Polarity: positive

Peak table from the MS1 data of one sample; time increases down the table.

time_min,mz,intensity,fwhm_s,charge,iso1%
12.35,111.796,2.0e0,5,-,-
12.36,110.020,3.4e1,12,-,-
12.36,125.971,9.1e0,4,-,-
12.36,350.330,6.1e0,4,-,-
12.36,381.353,3.0e0,5,-,-
12.36,109.520,3.0e0,6,-,-
12.37,186.967,3.2e1,4,-,-
12.37,117.963,1.1e1,5,-,-
12.37,159.969,7.4e0,6,-,-
12.38,137.967,9.5e0,4,-,-
12.39,114.018,7.4e0,10,-,-
12.40,128.953,1.8e1,7,-,-
12.40,101.007,7.7e0,6,-,-
12.40,128.032,2.0e0,6,-,-
12.42,112.519,2.2e1,7,-,-
12.42,149.952,9.1e0,5,-,-
12.43,117.959,1.0e1,7,-,-
12.43,124.960,4.1e0,9,-,-
12.44,101.076,8.8e0,5,-,-
12.44,236.953,3.0e0,4,-,-
12.45,114.016,9.1e0,5,-,-
12.45,110.518,5.1e0,7,-,-
12.46,169.981,8.1e0,5,-,-
12.46,433.239,5.1e0,9,-,-
12.46,157.032,2.0e0,5,-,-
12.46,145.954,1.9e1,5,-,-
12.46,101.073,1.3e1,8,-,-
12.46,102.130,3.0e0,3,-,-
12.47,130.972,1.4e1,3,-,-
12.48,263.899,4.1e0,4,-,-
12.49,182.977,2.5e1,4,-,-
12.49,137.966,1.3e1,5,-,-
12.49,340.382,6.1e0,4,-,-
12.50,144.980,1.4e1,7,-,-
12.50,158.008,1.3e1,8,-,-
12.50,126.969,9.0e0,2,-,-
12.51,143.962,3.5e1,9,-,-
12.51,101.511,7.1e0,9,-,-
12.52,159.970,1.4e1,7,-,-
12.52,205.088,6.1e0,5,-,-
12.52,102.094,5.9e0,6,-,-
12.53,184.987,3.3e1,7,-,-
12.53,313.915,7.1e0,4,-,-
12.53,381.090,3.0e0,7,-,-
12.53,112.700,2.0e0,5,-,-
12.53,488.308,2.0e0,4,-,-
12.54,182.199,3.0e0,5,-,-
12.54,562.402,3.0e0,3,-,-
12.54,539.407,2.0e0,4,-,-
12.55,186.970,3.3e1,3,-,-
12.55,149.028,2.0e1,4,-,-
12.56,513.419,6.1e0,5,-,-
12.56,101.971,4.1e0,5,-,-
12.56,452.389,4.1e0,5,-,-
12.56,149.999,3.0e0,3,-,-
12.56,513.746,2.0e0,4,-,-
12.57,130.966,1.2e1,6,-,-
12.57,101.013,8.7e0,8,-,-
12.58,113.967,3.2e1,27,-,-
12.58,522.370,2.7e1,3,-,-
12.58,165.990,2.4e1,5,-,-
12.58,335.265,9.5e0,5,-,-
12.59,156.991,1.0e1,6,-,-
12.60,184.991,3.8e1,4,-,-
12.60,110.976,3.7e0,5,-,-
12.61,113.021,2.4e1,5,-,-
12.61,128.957,1.7e1,7,-,-
12.61,338.284,5.1e0,3,-,-
12.62,137.969,1.1e1,5,-,-
12.62,433.257,4.1e0,6,-,-
12.63,112.519,2.6e1,20,-,-
12.63,113.517,4.1e0,4,-,-
12.63,102.081,3.0e0,2,-,-
12.63,430.330,7.1e0,4,-,-
12.63,114.085,4.1e0,5,-,-
12.64,113.970,2.6e1,4,-,-
12.64,130.972,1.3e1,6,-,-
12.65,523.352,1.0e1,3,-,-
12.65,101.969,4.1e0,3,-,-
12.67,114.019,8.1e0,11,-,-
12.67,513.420,6.1e0,3,-,-
12.68,159.972,7.1e0,5,-,-
12.68,585.465,2.0e0,4,-,-
12.68,108.962,8.0e0,4,-,-
12.68,108.016,3.0e0,7,-,-
12.70,115.966,2.4e1,5,-,-
12.70,149.023,2.0e1,9,-,-
12.70,124.969,5.1e0,6,-,-
12.71,241.888,2.6e1,18,-,-
12.71,101.008,9.1e0,7,-,-
12.72,256.925,1.0e1,3,-,-
12.72,102.129,6.1e0,9,-,-
12.73,468.407,1.6e1,3,-,-
12.73,111.981,9.2e0,4,-,-
12.73,159.967,6.1e0,4,-,-
12.73,244.897,3.0e0,4,-,-
12.73,140.468,3.0e0,6,-,-
12.74,424.369,1.0e1,5,-,-
12.74,236.941,3.0e0,5,-,-
12.75,138.967,9.1e0,3,-,-
12.75,144.991,9.1e0,7,-,-
12.75,100.962,5.8e0,4,-,-
12.76,438.389,6.3e0,5,-,-
12.76,201.012,3.0e0,4,-,-
12.77,143.965,3.8e1,20,-,-
12.77,239.912,6.1e0,4,-,-
12.77,103.965,4.1e0,6,-,-
12.79,337.279,3.8e1,7,-,-
12.79,101.073,1.4e1,9,-,-
12.79,147.951,5.1e0,4,-,-
12.79,209.026,3.0e0,6,-,-
12.79,221.994,3.0e0,4,-,-
12.80,243.892,2.2e1,5,-,-
12.80,473.353,1.9e1,5,-,-
12.80,112.522,1.9e1,5,-,-
12.80,385.305,1.5e1,3,-,-
12.81,140.998,2.9e1,12,-,-
12.81,130.971,1.6e1,5,-,-
12.82,429.331,2.1e1,5,-,-
12.82,159.975,1.1e1,6,-,-
12.82,167.994,4.6e0,4,-,-
12.82,111.765,3.0e0,4,-,-
12.83,126.977,6.1e0,4,-,-
12.83,112.689,3.0e0,5,-,-
12.84,102.097,2.2e0,4,-,-
12.84,140.955,1.1e1,8,-,-
12.84,125.967,8.1e0,5,-,-
12.84,187.980,5.1e0,5,-,-
12.84,102.511,4.1e0,4,-,-
12.84,882.573,2.0e0,5,-,-
12.85,182.968,3.4e1,6,-,-
12.85,113.017,2.1e1,12,-,-
12.85,128.956,1.8e1,10,-,-
12.85,112.114,4.1e0,6,-,-
12.86,100.012,1.9e1,12,-,-
12.86,282.920,7.1e0,3,-,-
12.86,112.967,6.1e0,3,-,-
12.86,166.991,3.8e0,5,-,-
12.86,473.148,2.0e0,4,-,-
12.87,102.088,3.0e0,4,-,-
12.88,223.992,1.5e1,3,-,-
12.88,101.514,1.1e1,3,-,-
12.88,176.983,2.0e0,4,-,-
12.89,112.971,8.1e0,4,-,-
12.89,340.361,8.1e0,2,-,-
12.89,451.374,6.1e0,5,-,-
12.90,155.974,6.1e0,6,-,-
12.90,113.020,3.0e1,7,-,-
12.90,153.959,6.7e0,4,-,-
12.91,145.962,2.1e1,3,-,-
12.91,137.965,9.1e0,4,-,-
12.91,102.036,2.5e0,5,-,-
12.92,182.973,3.2e1,5,-,-
12.92,140.997,2.4e1,2,-,-
12.92,473.349,1.1e1,6,-,-
12.92,157.004,8.1e0,4,-,-
12.92,138.962,6.1e0,4,-,-
12.92,108.960,5.1e0,3,-,-
12.92,409.391,3.0e0,5,-,-
12.93,313.921,9.1e0,6,-,-
12.93,285.932,6.1e0,6,-,-
12.93,112.117,5.1e0,7,-,-
12.94,364.332,6.1e0,5,-,-
12.94,370.819,3.0e0,4,-,-
12.94,443.061,2.0e0,3,-,-
12.95,185.998,3.0e0,4,-,-
12.95,391.804,2.0e0,4,-,-
12.95,112.520,2.4e1,11,-,-
12.95,100.956,5.1e0,3,-,-
12.95,149.025,5.1e0,2,-,-
12.95,109.977,4.1e0,4,-,-
12.96,337.284,3.3e1,5,-,-
12.96,385.296,1.0e1,5,-,-
12.97,313.910,8.1e0,4,-,-
12.97,196.000,7.1e0,4,-,-
12.97,495.195,2.0e0,5,-,-
12.98,110.521,6.1e0,2,-,-
12.98,157.995,6.1e0,5,-,-
12.98,112.965,6.1e0,3,-,-
12.98,452.384,5.1e0,3,-,-
12.99,102.132,6.6e0,2,-,-
12.99,103.508,2.0e0,4,-,-
13.00,141.960,2.7e1,8,-,-
13.00,223.994,1.5e1,5,-,-
13.00,102.007,2.0e0,3,-,-
13.01,114.017,7.7e0,5,-,-
13.01,112.963,7.1e0,2,-,-
13.01,109.514,3.0e0,3,-,-
13.02,137.966,9.1e0,3,-,-
13.02,128.952,9.1e0,5,-,-
13.02,101.977,3.0e0,5,-,-
13.03,165.990,1.9e1,5,-,-
13.03,101.072,1.1e1,4,-,-
13.03,179.000,7.1e0,5,-,-
13.04,156.992,1.3e1,7,-,-
13.04,138.978,9.1e0,3,-,-
13.04,108.025,4.1e0,4,-,-
13.05,130.968,1.0e1,3,-,-
13.05,417.241,6.1e0,4,-,-
13.06,241.895,2.2e1,4,-,-
13.06,103.966,4.1e0,6,-,-
13.06,510.278,4.1e0,4,-,-
13.06,243.891,3.1e1,10,-,-
13.06,114.985,6.1e0,3,-,-
13.07,531.426,6.1e0,4,-,-
13.07,127.978,3.0e0,3,-,-
13.09,112.521,2.7e1,6,-,-
13.10,125.976,1.1e1,5,-,-
13.10,102.509,3.0e0,4,-,-
13.10,354.934,3.0e0,2,-,-
13.11,100.957,7.1e0,6,-,-
13.12,113.969,2.4e1,14,-,-
13.12,101.010,9.0e0,11,-,-
13.12,293.870,3.0e0,5,-,-
13.12,148.967,3.0e0,5,-,-
13.12,473.793,3.0e0,2,-,-
13.12,248.885,3.0e0,5,-,-
13.12,928.267,3.0e0,4,-,-
13.13,112.958,9.1e0,3,-,-
13.13,101.512,9.1e0,7,-,-
13.13,138.975,6.1e0,4,-,-
13.14,113.019,3.3e1,7,-,-
13.14,111.115,3.0e0,3,-,-
13.14,108.020,3.0e0,4,-,-
13.17,102.132,6.4e0,5,-,-
13.17,337.283,3.1e1,15,-,-
13.17,128.958,1.1e1,4,-,-
13.17,101.971,4.6e0,3,-,-
13.17,108.519,2.0e0,3,-,-
13.18,223.994,2.0e1,4,-,-
13.18,291.898,5.1e0,3,-,-
13.18,102.514,4.5e0,6,-,-
13.18,140.478,3.0e0,6,-,-
13.19,165.986,1.8e1,4,-,-
13.19,130.014,5.1e0,3,-,-
13.19,213.891,4.1e0,3,-,-
13.19,112.374,3.0e0,7,-,-
13.19,139.039,3.0e0,5,-,-
13.20,117.960,1.4e1,4,-,-
13.20,149.025,8.1e0,3,-,-
13.21,161.972,7.1e0,3,-,-
13.21,101.515,7.1e0,6,-,-
13.21,139.021,4.1e0,4,-,-
13.22,115.967,2.2e1,4,1,14
13.22,113.964,2.0e1,5,-,-
13.22,491.174,7.1e0,5,-,-
13.23,140.999,3.5e1,12,-,-
13.23,338.285,9.1e0,4,-,-
13.23,103.965,2.0e0,4,-,-
13.25,284.916,1.3e1,6,-,-
13.25,242.896,4.1e0,4,-,-
13.25,102.505,3.0e0,5,-,-
13.26,223.989,1.8e1,7,-,-
13.28,156.996,1.4e1,5,-,-
13.28,100.011,1.2e1,10,-,-
13.28,114.015,9.1e0,5,-,-
13.28,101.010,7.1e0,4,-,-
13.29,101.015,9.3e0,8,-,-
13.29,110.520,5.1e0,5,-,-
13.31,101.969,7.1e0,3,-,-
13.31,965.526,5.1e0,4,-,-
13.31,149.984,5.1e0,4,-,-
13.32,182.973,3.5e1,5,-,-
13.32,302.987,2.6e1,5,-,-
13.32,270.103,2.5e1,6,-,-
13.32,195.996,5.1e0,4,-,-
13.32,108.022,5.1e0,7,-,-
13.33,113.016,2.7e1,5,-,-
13.34,101.072,1.4e1,5,-,-
13.34,482.416,1.2e1,4,-,-
13.34,536.516,4.1e0,6,-,-
13.34,494.177,4.1e0,4,-,-
13.34,553.438,3.0e0,4,-,-
13.35,537.198,1.4e1,8,-,-
13.35,182.200,6.1e0,7,-,-
13.35,297.897,3.0e0,4,-,-
13.36,541.196,1.8e1,6,-,-
13.36,531.383,6.2e0,5,-,-
13.37,271.096,7.1e0,5,-,-
13.37,438.384,4.1e0,5,-,-
13.38,302.983,1.9e1,8,-,-
13.38,142.991,1.7e1,7,-,-
13.39,100.012,1.4e1,6,-,-
13.39,111.766,5.1e0,3,-,-
13.39,141.988,2.6e1,5,-,-
13.39,109.524,5.1e0,3,-,-
13.39,507.281,2.0e0,4,-,-
13.40,578.197,1.1e1,9,-,-
13.40,246.880,3.0e0,4,-,-
13.41,145.964,2.0e1,4,-,-
13.41,161.973,3.0e0,5,-,-
13.42,243.894,2.9e1,5,-,-
13.42,158.969,2.6e1,3,-,-
13.42,526.461,1.0e1,7,-,-
13.42,356.308,5.1e0,3,-,-
13.43,100.015,1.7e1,6,-,-
13.43,144.986,1.2e1,10,-,-
13.43,244.887,1.0e1,3,-,-
13.43,443.351,8.1e0,4,-,-
13.43,110.976,6.1e0,3,-,-
13.45,505.267,3.7e1,15,-,-
13.45,271.094,1.0e1,5,-,-
13.45,182.970,3.5e1,5,-,-
13.45,100.959,8.1e0,6,-,-
13.45,101.970,7.1e0,4,-,-
13.45,178.989,6.1e0,2,-,-
13.45,101.023,5.1e0,5,-,-
13.45,112.139,4.1e0,4,-,-
13.46,101.073,1.4e1,9,-,-
13.46,578.224,8.1e0,5,-,-
13.46,127.971,3.0e0,5,-,-
13.47,182.974,3.3e1,5,-,-
13.47,306.892,5.1e0,5,-,-
13.47,111.834,4.1e0,4,-,-
13.47,110.521,3.0e0,4,-,-
13.48,290.618,1.8e1,3,-,-
13.48,140.961,8.5e0,6,-,-
13.48,102.028,4.1e0,4,-,-
13.49,113.017,2.8e1,5,-,-
13.49,138.979,8.1e0,5,-,-
13.50,100.012,1.5e1,5,-,-
13.50,142.995,1.3e1,4,-,-
13.51,389.827,5.1e0,6,-,-
13.51,260.890,2.0e0,4,-,-
13.53,241.893,2.4e1,8,-,-
13.53,165.993,2.1e1,15,-,-
13.53,178.997,1.4e1,5,-,-
13.53,138.986,1.2e1,4,-,-
13.54,115.969,2.8e1,18,-,-
13.54,149.023,7.1e0,4,-,-
13.54,304.968,6.1e0,5,-,-
13.55,145.959,2.6e1,6,-,-
13.56,128.949,9.1e0,6,-,-
13.56,109.969,6.4e0,4,-,-
13.56,537.198,1.1e1,9,-,-
13.56,166.992,4.1e0,4,-,-
13.56,510.302,3.0e0,6,-,-
13.57,158.964,2.6e1,4,-,-
13.57,124.965,5.1e0,4,-,-
13.57,112.449,3.2e0,3,-,-
13.57,680.164,3.0e0,5,-,-
13.58,141.961,3.1e1,6,-,-
13.58,101.510,1.1e1,8,-,-
13.58,110.518,6.1e0,4,-,-
13.58,112.346,3.0e0,3,-,-
13.59,113.968,2.3e1,10,-,-
13.59,100.016,1.5e1,7,-,-
13.59,138.981,1.0e1,5,-,-
13.59,408.393,3.0e0,7,-,-
13.60,110.019,2.4e1,8,-,-
13.60,101.073,1.7e1,4,-,-
13.61,160.984,6.1e0,4,-,-
13.61,108.960,4.2e0,8,-,-
13.61,543.187,3.0e0,5,-,-
13.61,447.257,3.5e1,5,-,-
13.61,130.966,5.1e0,3,-,-
13.62,270.106,1.8e1,4,-,-
13.62,146.984,4.9e0,3,-,-
13.63,313.926,5.1e0,4,-,-
13.63,751.517,4.1e0,3,-,-
13.64,295.919,3.0e0,4,-,-
13.64,111.943,2.7e0,7,-,-
13.65,110.522,4.1e0,4,-,-
13.65,435.258,4.1e0,3,-,-
13.65,711.198,2.0e0,5,-,-
13.65,408.838,2.0e0,5,-,-
13.66,483.285,2.8e1,13,-,-
13.66,101.511,1.3e1,10,-,-
13.66,114.017,1.0e1,7,-,-
13.67,153.959,7.1e0,6,-,-
13.67,506.241,4.8e0,5,-,-
13.67,256.924,1.2e1,4,-,-
13.68,102.127,1.1e1,2,-,-
13.69,241.896,1.8e1,5,-,-
13.69,138.975,7.1e0,4,-,-
13.70,149.035,4.8e0,4,-,-
13.71,141.961,2.5e1,5,-,-
13.71,101.072,2.2e1,8,-,-
13.71,183.965,1.0e1,2,-,-
13.71,112.969,8.1e0,3,-,-
13.72,484.311,8.1e0,6,-,-
13.73,130.971,6.1e0,8,-,-
13.75,270.102,2.2e1,6,-,-
13.75,223.992,1.8e1,5,-,-
13.75,154.970,8.9e0,4,-,-
13.76,447.264,3.0e1,2,-,-
13.76,115.968,2.7e1,14,-,-
13.76,144.989,1.4e1,7,-,-
13.77,102.133,1.0e1,4,-,-
13.77,114.016,9.1e0,6,-,-
13.77,124.964,5.1e0,5,-,-
13.78,312.273,2.3e1,5,-,-
13.78,256.922,1.3e1,3,-,-
13.78,336.335,7.1e0,3,-,-
13.78,101.963,6.1e0,5,-,-
13.79,101.009,1.3e1,9,-,-
13.79,570.467,7.1e0,3,-,-
13.80,166.995,4.8e0,4,-,-
13.81,145.958,2.4e1,7,-,-
13.82,142.996,1.6e1,5,-,-
